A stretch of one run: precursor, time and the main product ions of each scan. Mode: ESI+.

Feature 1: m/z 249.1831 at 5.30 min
strong (>30%): 98.970 105.067 111.006 124.991 135.082 140.916 150.904 169.973 172.989 246.872
medium (5-30%): 114.031 118.959 179.843

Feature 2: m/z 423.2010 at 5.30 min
strong (>30%): 263.069 277.148 352.377 355.173 423.201
medium (5-30%): 159.101 210.129 213.903 222.906 240.932 260.975 262.176 297.142 305.089 307.981 317.155 321.202 331.119 331.218 365.187 399.195

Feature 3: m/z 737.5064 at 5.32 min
strong (>30%): 737.503
medium (5-30%): 320.956 337.206 350.783 381.088 389.940 437.190 493.187 507.079 510.990 514.352 615.642 687.981 710.534
weak (<5%): 107.961 317.187 326.190 395.197 414.101 441.177 471.186 486.974 507.496 557.580 573.417 595.206 629.054 661.429

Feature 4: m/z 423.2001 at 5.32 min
strong (>30%): 105.067 113.062 165.068 194.102 195.185 198.119 222.096 230.922 233.160 238.983 256.197 270.194 277.247 283.164 296.213 301.875 311.839 313.208 321.202 322.101 323.217 336.202 340.136 341.228 377.216 406.133 420.265
medium (5-30%): 291.008

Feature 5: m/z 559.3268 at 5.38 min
strong (>30%): 291.155
medium (5-30%): 93.061 133.977 162.940 175.000 179.969 197.981 234.079 240.916 255.767 259.126 262.179 276.998 284.146 288.924 290.211 292.160 293.161 297.166 317.020 347.180 426.917 436.782 557.359
weak (<5%): 286.783 453.927

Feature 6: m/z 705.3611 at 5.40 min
strong (>30%): 437.191
medium (5-30%): 187.932 255.083 291.148 292.150 292.181 301.101 303.103 303.117 317.003 317.098 339.084 365.126 419.123 434.113 436.164 438.143 438.193 439.197 452.889 466.768 502.763 502.950 514.736 525.079 547.338 574.680 685.884

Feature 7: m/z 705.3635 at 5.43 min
strong (>30%): 196.902 437.192
medium (5-30%): 63.918 99.969 107.965 165.089 166.157 244.772 250.154 275.123 293.687 342.991 353.039 361.034 412.782 423.175 431.151 433.009 437.236 438.187 440.747 458.788 475.140 554.173 596.081 681.503 692.699 698.879

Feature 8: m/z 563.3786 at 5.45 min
strong (>30%): 215.110 375.911 563.372
medium (5-30%): 162.080 191.103 203.058 208.135 213.019 234.903 250.183 269.955 288.904 322.277 338.066 348.153 364.271 373.149 405.191 433.821 442.437 449.317 476.160 481.805 494.970 508.964 523.370 531.291 561.342

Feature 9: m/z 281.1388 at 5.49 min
strong (>30%): 133.058 134.071
medium (5-30%): 89.031 105.069 109.098 119.940 131.078 147.066 151.073 173.138 181.052 197.106 205.051 210.121 228.113 229.007

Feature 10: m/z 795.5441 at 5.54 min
strong (>30%): 795.545
medium (5-30%): 215.022 225.138 273.113 299.232 317.145 323.150 339.124 358.060 452.991 503.098 518.949 519.298 523.202 541.136 545.211 545.529 553.124 616.547 616.828 623.311 644.332 653.275 663.274 685.426 693.338 705.239 743.261

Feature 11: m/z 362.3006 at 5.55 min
strong (>30%): 102.089 128.108 131.094 134.122 145.051 162.973 198.021 202.115 217.051 227.077 233.049 236.027 253.043 262.015 271.039 272.949 275.097 283.266 284.173 284.268 285.188 305.107 317.144 333.209 335.150 340.313 353.152 359.263

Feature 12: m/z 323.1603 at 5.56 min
strong (>30%): 95.086 103.059 143.089 163.006 163.059 201.001 207.054 219.101 230.851 284.066 297.101 298.093 300.124 300.811 303.118
medium (5-30%): 222.105 261.075

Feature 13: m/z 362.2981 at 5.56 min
strong (>30%): 102.091 123.118 273.990 275.990 283.260 317.139 340.313 345.927
medium (5-30%): 118.896 133.045 145.052 152.029 165.043 184.129 198.965 202.964 203.111 225.036 244.019 246.004 260.105 277.963 278.907 280.981 301.847 303.083 311.969 340.353

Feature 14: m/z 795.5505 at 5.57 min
strong (>30%): 136.081 186.008 277.144 323.155 333.198 366.943 370.114 383.224 385.115 403.030 403.138 410.017 420.134 423.032 435.182 459.128 497.142 515.088 524.349 545.223 582.782 606.716 606.957 613.062 619.288 643.241 727.114 731.333

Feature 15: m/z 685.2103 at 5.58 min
strong (>30%): 354.096 356.093
medium (5-30%): 94.873 172.947 175.998 197.970 199.188 283.119 297.025 298.032 300.026 321.209 335.155 339.073 341.073 353.156 355.101 355.196 355.969 357.089 358.113 358.946 393.126 426.843 471.169 510.136 550.011 576.338

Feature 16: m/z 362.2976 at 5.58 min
strong (>30%): 102.091 251.990 273.995 275.986 283.263 340.321 345.930 347.931
medium (5-30%): 99.974 110.977 121.099 123.117 163.032 172.974 182.980 184.134 184.164 217.073 233.124 242.035 252.989 262.941 277.983 278.991 279.988 284.261 284.284 339.795

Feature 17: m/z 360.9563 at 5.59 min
strong (>30%): 102.092 147.051 196.034 198.971 232.077 242.016 273.997 275.318 275.987 276.992 283.258 284.268 302.155 340.320 343.930 345.926 347.932 359.259 360.953
medium (5-30%): 123.115 170.966 170.987 220.988 242.139 259.964 276.148 287.836 295.155

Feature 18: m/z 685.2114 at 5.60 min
strong (>30%): 354.094 356.087
medium (5-30%): 133.852 135.008 258.061 263.935 273.123 288.265 296.305 298.031 300.017 301.111 303.894 316.057 341.220 353.233 353.948 355.098 355.150 356.120 357.096 372.110 376.830 426.855 460.772 460.819 505.176 512.107

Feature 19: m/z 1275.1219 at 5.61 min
strong (>30%): 180.929 297.980 300.021 303.145 307.210 352.160 354.096 354.172 355.105 356.092 356.138 372.108 373.114 374.095 386.105 488.469 617.253 665.418 712.015 748.991 750.654 783.802 855.389 907.012 943.982 987.864 1010.912 1154.147

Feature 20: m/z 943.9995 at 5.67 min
strong (>30%): 61.955 121.991 133.066 235.162 311.138 314.989 323.163 331.184 408.100 437.194 459.081 505.802 506.272 512.051 537.123 546.114 554.824 622.724 637.865 652.978 684.674 759.634 793.342 800.011 803.291 851.788 944.008
medium (5-30%): 734.058

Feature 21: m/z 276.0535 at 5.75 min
strong (>30%): 114.012 115.948 116.008 121.059 123.043 126.014 138.095 142.062 150.140 154.013 155.013 156.018 157.099 170.054 174.968 176.134 183.913 195.917 201.035 203.035 207.879 232.108 233.091 250.136 260.076 260.130 261.143
medium (5-30%): 179.918

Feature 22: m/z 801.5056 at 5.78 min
strong (>30%): 801.495
medium (5-30%): 107.970 201.173 252.132 322.963 325.213 335.184 352.246 376.849 403.226 414.807 420.755 422.185 450.964 453.800 498.932 513.784 548.299 550.950 552.885 581.937 583.282 648.725 659.992 733.963 744.260 753.782 758.341

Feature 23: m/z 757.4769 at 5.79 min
strong (>30%): 757.469
medium (5-30%): 125.035 160.127 204.026 216.920 238.944 331.130 341.941 362.973 384.757 391.183 412.212 437.294 471.498 475.174 495.781 497.160 511.171 528.087 545.367 573.026 594.740 624.689 625.146 668.127 682.251 724.819 749.880

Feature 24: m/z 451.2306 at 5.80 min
strong (>30%): 246.838 357.906 448.292 451.225
medium (5-30%): 102.090 120.076 133.984 143.112 154.090 156.992 160.977 161.207 165.045 184.935 202.055 213.100 215.022 218.186 225.209 240.818 245.158 319.111 331.170 359.251 365.206 373.242 395.438 427.168

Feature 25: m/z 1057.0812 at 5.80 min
strong (>30%): 132.903 136.074 149.013 301.218 327.230 335.188 356.694 432.897 456.794 539.900 596.868 655.683 703.369 718.173 730.091 740.746 804.664 871.097 883.477 893.480 943.994
medium (5-30%): 305.166 437.177 538.389 540.770 647.995 675.638 819.957

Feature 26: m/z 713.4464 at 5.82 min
strong (>30%): 713.447
medium (5-30%): 127.037 133.981 201.068 252.132 287.133 296.871 299.907 316.885 320.902 345.195 347.221 354.903 370.907 382.254 403.285 407.175 410.214 435.152 460.255 463.878 477.898 480.255 495.036 501.875 507.271 570.736 644.983

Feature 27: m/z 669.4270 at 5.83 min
strong (>30%): 78.994 156.072 199.095 214.109 215.130 247.132 257.128 262.914 287.150 298.110 307.084 320.150 328.094 331.177 331.898 336.939 345.909 370.351 387.138 407.181 411.755 465.757 472.141 479.235 518.010 553.564 598.327 622.163

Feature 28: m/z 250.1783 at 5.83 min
strong (>30%): 98.975 105.073 106.071 107.074 121.103 122.094 133.066 146.075 153.066 158.061 171.140 176.131 178.921 180.078 188.104 189.055 195.088 220.195 248.167 248.228
medium (5-30%): 122.152 234.107

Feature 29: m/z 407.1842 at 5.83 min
strong (>30%): 130.000 131.032 133.070 135.082 137.063 156.999 157.094 173.127 179.107 194.974 198.074 216.062 221.121 227.155 228.116 229.012 246.185 301.882 309.247 310.807 331.253 337.835 349.078 353.042 354.281 358.361 374.207 405.222

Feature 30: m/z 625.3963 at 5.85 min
strong (>30%): 625.390
medium (5-30%): 155.067 156.089 189.028 203.143 215.092 216.094 227.125 230.116 235.058 242.823 260.114 291.171 313.194 360.002 375.996 380.230 393.157 408.088 442.168 488.926 512.210 514.298 537.470 553.334 573.340 622.419 623.306

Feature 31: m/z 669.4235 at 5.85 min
strong (>30%): 96.028 123.038 140.968 167.028 196.135 233.000 235.165 274.154 281.970 298.908 310.144 318.145 337.118 352.339 374.188 406.185 407.178 408.192 413.073 415.471 419.334 451.500 481.586 500.810 518.513 557.363 667.216 669.414

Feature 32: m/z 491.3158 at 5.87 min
strong (>30%): 257.148 258.153
medium (5-30%): 107.965 179.105 213.984 224.019 233.127 241.987 248.093 249.956 255.153 271.760 272.146 272.985 274.137 275.159 278.133 281.159 340.357 359.885 372.234 373.199 378.218 380.225 380.729 382.037 489.322 491.320

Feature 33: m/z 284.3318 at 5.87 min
strong (>30%): 173.037 284.328
medium (5-30%): 95.052 96.051 104.019 115.067 119.083 131.092 135.119 144.093 148.120 152.987 155.067 163.968 180.217 181.025 192.246 196.112 197.937 198.133 208.005 212.138 213.112 240.166 242.129 268.198 281.155 282.237

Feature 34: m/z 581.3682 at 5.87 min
strong (>30%): 581.364
medium (5-30%): 127.032 141.051 184.113 188.077 200.099 229.106 235.168 243.118 259.296 273.130 291.127 292.208 293.093 294.176 298.138 336.110 341.121 343.721 343.950 359.243 380.738 407.168 455.327 509.327 566.185 576.992 579.323

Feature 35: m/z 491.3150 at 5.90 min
strong (>30%): 133.096 136.946 153.086 172.131 202.122 204.171 206.112 209.184 215.919 219.007 243.115 250.076 259.110 259.139 276.148 278.823 285.867 304.123 311.126 313.137 317.985 350.779 352.066 420.738 424.769 440.425 444.784 474.259

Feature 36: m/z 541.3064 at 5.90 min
strong (>30%): 307.139 308.145 538.340
medium (5-30%): 96.075 127.058 134.951 138.088 147.114 149.906 166.023 200.947 239.106 247.921 261.075 261.113 268.994 304.137 309.152 313.128 349.159 352.399 356.123 387.115 395.477 460.144 513.075 524.053 539.349

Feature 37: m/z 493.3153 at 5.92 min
strong (>30%): 493.310
medium (5-30%): 96.082 102.091 133.068 139.072 145.014 162.128 171.061 184.134 209.052 212.070 214.972 229.058 237.923 245.074 250.945 268.883 279.209 286.715 304.099 308.145 332.943 380.214 403.317 422.221 452.042 490.803 491.215

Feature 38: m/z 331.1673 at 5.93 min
strong (>30%): 91.056 103.933 109.062 121.064 127.014 131.001 132.094 136.070 142.929 148.081 149.093 165.066 187.013 188.025 201.071 216.938 216.991 219.041 220.043 221.047 240.268 241.266 258.166 258.889 275.100 311.288
medium (5-30%): 102.921 233.036

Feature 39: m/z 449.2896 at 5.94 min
strong (>30%): 101.948 181.878 246.122 287.191 292.944 307.102 308.100 341.139 388.812 449.288
medium (5-30%): 97.102 140.067 155.067 179.009 227.062 227.113 248.037 323.213 335.213 337.169 341.264 344.345 359.244 365.172 369.360 380.839 385.054 388.251

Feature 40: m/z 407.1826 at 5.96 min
strong (>30%): 133.008 133.063 157.059 214.121 214.978 242.030 244.168 245.152 249.126 253.743 271.232 272.065 272.863 274.892 275.097 293.127 300.169 301.806 302.165 306.913 307.185 323.220 338.135 339.223 345.184 349.215 351.133 405.260

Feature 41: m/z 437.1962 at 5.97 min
strong (>30%): 102.091 283.263 300.287 340.319 341.324
medium (5-30%): 95.084 107.039 120.034 123.118 128.096 141.893 146.061 147.926 185.056 187.074 196.109 205.253 217.128 233.258 233.982 235.205 239.227 266.084 282.274 283.308 312.870 405.154 422.395

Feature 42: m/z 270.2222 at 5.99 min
strong (>30%): 116.040 171.105 172.117 173.088 184.114 226.073
medium (5-30%): 93.000 127.150 135.136 155.022 156.081 156.194 156.837 156.927 157.092 158.101 167.071 170.094 172.101 174.087 174.792 185.113 185.132 194.016 198.119 203.052 212.093 225.948

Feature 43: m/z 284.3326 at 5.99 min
strong (>30%): 77.037 95.049 162.940 163.151 172.829 177.900 185.121 197.109 205.901 227.059 227.126 236.902 239.146 242.151 284.336
medium (5-30%): 161.121 163.067 173.035 183.805 184.177 198.130 253.154

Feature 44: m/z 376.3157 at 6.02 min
strong (>30%): 102.092 123.114 140.147 202.106 236.176 284.185 311.291 368.348
medium (5-30%): 128.105 140.102 145.052 168.002 183.074 233.006 245.149 273.127 274.005 277.065 277.125 282.997 302.198 303.204 311.340 315.134 333.121 345.192 368.375 370.348

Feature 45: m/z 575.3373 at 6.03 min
strong (>30%): 299.159
medium (5-30%): 149.015 153.071 191.045 209.112 233.112 236.066 237.064 242.101 247.079 255.175 258.067 259.085 263.057 286.032 293.175 300.167 302.134 309.163 315.164 316.167 317.171 318.177 320.029 326.032 334.176 376.954 417.312

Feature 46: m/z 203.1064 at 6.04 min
strong (>30%): 91.050 105.069 115.052 121.064 131.048 145.062 146.071 155.061 161.092 162.100
medium (5-30%): 103.058 107.059 115.067 116.053 116.951 117.070 120.080 124.049 129.071 133.100 142.078 145.847 145.926 147.070 159.075 160.117 170.074 176.116

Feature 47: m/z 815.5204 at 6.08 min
strong (>30%): 815.511
medium (5-30%): 139.081 190.877 242.910 291.222 303.155 313.937 317.215 369.100 383.392 394.338 397.768 438.768 439.152 479.243 501.919 509.335 512.129 535.616 535.750 554.679 590.964 615.790 619.738 633.549 637.026 714.997 812.995

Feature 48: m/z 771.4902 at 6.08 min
strong (>30%): 771.481
medium (5-30%): 129.989 158.965 160.987 171.057 195.886 226.951 232.080 248.165 269.847 272.157 303.190 310.231 330.988 331.206 405.166 413.947 414.830 495.257 496.711 505.184 523.265 526.603 538.767 596.182 601.506 661.111 685.376

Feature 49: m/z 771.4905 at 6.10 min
strong (>30%): 771.482
medium (5-30%): 118.872 122.833 133.093 150.008 171.057 209.221 214.098 219.172 226.951 230.113 232.122 259.117 283.107 287.808 306.154 416.795 419.226 436.212 436.274 482.897 507.264 530.708 579.035 584.724 668.723 674.396 745.411

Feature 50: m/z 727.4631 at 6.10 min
strong (>30%): 727.458
medium (5-30%): 108.881 165.086 168.058 189.984 199.095 200.099 278.860 301.163 353.191 357.216 455.310 463.256 641.360
weak (<5%): 95.909 127.042 184.104 214.911 232.089 250.910 272.157 276.952 509.124 597.402 597.616 641.322 669.361 687.469

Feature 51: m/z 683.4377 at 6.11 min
strong (>30%): 683.430
medium (5-30%): 133.068 133.981 165.091 171.067 200.104 242.101 250.179 332.144 334.194 343.020 347.143 347.844 420.236 472.215 476.780 479.169 494.204 528.262 562.384 585.909 597.291 599.335 604.835 620.397 675.384 680.459 681.813

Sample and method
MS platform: maXis
Extract: methanol
Run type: standard
Dose: 10 µM
Title: NIH Pharmacologically Active Library
